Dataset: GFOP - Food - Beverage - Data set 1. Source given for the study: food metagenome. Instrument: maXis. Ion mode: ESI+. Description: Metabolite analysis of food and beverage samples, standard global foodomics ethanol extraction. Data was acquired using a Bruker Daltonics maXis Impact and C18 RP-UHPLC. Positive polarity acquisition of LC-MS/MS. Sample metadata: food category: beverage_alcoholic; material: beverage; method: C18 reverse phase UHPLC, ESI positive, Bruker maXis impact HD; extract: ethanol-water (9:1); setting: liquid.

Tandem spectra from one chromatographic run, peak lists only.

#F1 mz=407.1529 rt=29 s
201.0350 [5] 222.9892 [3] 228.0587 [3] 229.0310 [58] 229.0668 [5]
230.0355 [5] 231.0834 [100] 232.0882 [9] 407.1518 [73]

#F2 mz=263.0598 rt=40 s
91.0049 [13] 100.0096 [16] 105.0022 [27] 114.0073 [100] 126.0066 [30]
128.0226 [22] 140.0042 [65] 149.0089 [15] 154.0196 [28] 168.0173 [17]
177.0081 [17] 182.0337 [24] 190.9856 [20] 208.9953 [24]

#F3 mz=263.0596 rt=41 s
91.0049 [11] 100.0102 [13] 105.0026 [18] 114.0072 [100] 126.0071 [28]
128.0221 [19] 140.0042 [63] 149.0090 [16] 154.0198 [27] 168.0181 [15]
177.0072 [12] 182.0337 [23] 190.9855 [19] 208.9963 [25]

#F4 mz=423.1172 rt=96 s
131.0029 [5] 149.0115 [9] 185.0106 [22] 193.0027 [4] 203.0222 [53]
221.0322 [100] 222.0382 [5] 239.0421 [17] 249.0311 [7] 277.0591 [62]
278.0587 [8] 279.0606 [4] 331.0766 [6]

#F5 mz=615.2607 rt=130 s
177.0533 [4] 435.2077 [5] 453.2092 [100] 454.2114 [24] 615.2605 [51]

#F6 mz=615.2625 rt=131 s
177.0533 [8] 435.1896 [4] 453.2108 [100] 454.2131 [23] 455.2025 [3]
615.2620 [42]

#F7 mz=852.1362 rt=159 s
158.0957 [24] 159.1007 [6] 188.0680 [6] 214.0856 [26] 215.0880 [4]
229.0673 [26] 230.0738 [5] 231.1130 [100] 232.1148 [17] 622.0274 [75]
623.0359 [9] 624.0373 [3] 644.0029 [4]

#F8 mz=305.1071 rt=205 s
105.0015 [21] 114.0070 [100] 126.0062 [29] 128.0223 [66] 133.0339 [21]
140.0044 [54] 142.0381 [48] 154.0198 [55] 168.0349 [40] 182.0336 [15]
196.0490 [34] 208.9973 [19] 210.0641 [36] 237.0291 [17]

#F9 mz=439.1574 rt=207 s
437.2365 [30] 439.1567 [100]

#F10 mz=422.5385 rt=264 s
112.9895 [27] 131.0002 [100] 149.0123 [61] 167.0247 [30]

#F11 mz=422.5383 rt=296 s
112.9911 [41] 131.0006 [87] 149.0104 [90] 167.0231 [100] 393.9725 [25]

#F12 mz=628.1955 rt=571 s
223.0633 [54] 224.0635 [11] 225.0436 [19] 281.0500 [15] 285.0091 [44]
299.0604 [57] 300.0626 [12] 301.0588 [11] 355.0686 [100] 356.0697 [33]
357.0659 [13] 359.0291 [23] 371.1005 [26] 373.0925 [9]

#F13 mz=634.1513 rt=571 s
223.0606 [10] 225.0607 [5] 287.0043 [4] 295.1573 [4] 299.0583 [7]
301.0602 [5] 302.0623 [4] 356.0681 [4] 357.0689 [9] 358.0697 [5]
359.0646 [5] 360.0287 [6] 634.1508 [100]

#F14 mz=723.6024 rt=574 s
723.6016 [100]

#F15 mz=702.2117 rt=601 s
223.0622 [51] 224.0639 [12] 225.0445 [16] 281.0521 [14] 285.0101 [33]
299.0620 [61] 300.0659 [14] 355.0692 [100] 356.0707 [42] 357.0692 [24]
359.0289 [34] 360.0263 [13] 371.1014 [28] 429.0874 [31]

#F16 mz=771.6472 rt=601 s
184.0703 [15] 467.4044 [8] 468.4077 [5] 515.4052 [8] 633.5812 [5]
771.6467 [100]

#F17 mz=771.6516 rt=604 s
184.0729 [21] 467.4042 [9] 489.3978 [8] 490.3877 [5] 515.4146 [13]
599.5049 [6] 633.5865 [7] 771.6455 [100]

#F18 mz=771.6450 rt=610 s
184.0719 [10] 467.4078 [6] 489.3891 [4] 515.4089 [4] 577.5236 [4]
771.6447 [100]

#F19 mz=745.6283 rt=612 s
184.0708 [8] 461.3539 [5] 467.4032 [12] 468.4163 [6] 489.3934 [6]
493.4199 [6] 551.5016 [8] 601.5187 [7] 603.5324 [8] 604.5397 [6]
605.5466 [6] 745.6331 [100]

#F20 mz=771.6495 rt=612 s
184.0708 [18] 467.4128 [5] 493.4201 [4] 599.5025 [5] 633.5811 [7]
771.6470 [100]

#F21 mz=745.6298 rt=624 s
467.4054 [6] 489.3860 [9] 573.4761 [5] 603.5407 [6] 745.6330 [100]

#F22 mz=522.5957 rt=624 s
190.9009 [5] 522.5979 [100]

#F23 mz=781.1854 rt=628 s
184.0728 [7] 223.0639 [16] 299.0652 [14] 300.0633 [11] 301.0549 [8]
355.0702 [20] 356.0748 [20] 357.0681 [32] 358.0675 [8] 359.0302 [9]
360.0296 [9] 361.0234 [11] 372.1023 [8] 781.1891 [100]

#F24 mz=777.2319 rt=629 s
223.0627 [28] 225.0424 [11] 285.0104 [23] 297.0822 [12] 299.0618 [39]
300.0631 [11] 355.0710 [100] 356.0695 [29] 357.0683 [16] 359.0291 [38]
360.0292 [11] 371.1024 [42] 372.0994 [11] 429.0887 [22]

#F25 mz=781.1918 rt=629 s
73.0483 [7] 167.0549 [8] 223.0626 [15] 225.0616 [11] 287.0057 [8]
299.0657 [20] 301.0604 [10] 355.0719 [12] 356.0721 [30] 357.0690 [29]
359.0311 [13] 361.0278 [10] 372.1077 [8] 781.1876 [100]

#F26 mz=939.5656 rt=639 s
195.0849 [4] 515.4078 [3] 771.6461 [100] 772.6509 [51] 773.6535 [15]

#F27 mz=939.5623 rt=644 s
195.0884 [6] 489.3883 [4] 771.6478 [100] 772.6523 [50] 773.6548 [12]

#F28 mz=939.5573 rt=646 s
195.0887 [4] 771.6477 [100] 772.6530 [45] 773.6496 [15]

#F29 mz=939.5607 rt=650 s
195.0873 [4] 771.6486 [100] 772.6514 [55] 773.6514 [15]

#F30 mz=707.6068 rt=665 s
705.4575 [1] 705.5013 [1] 705.5908 [6] 707.6071 [100]
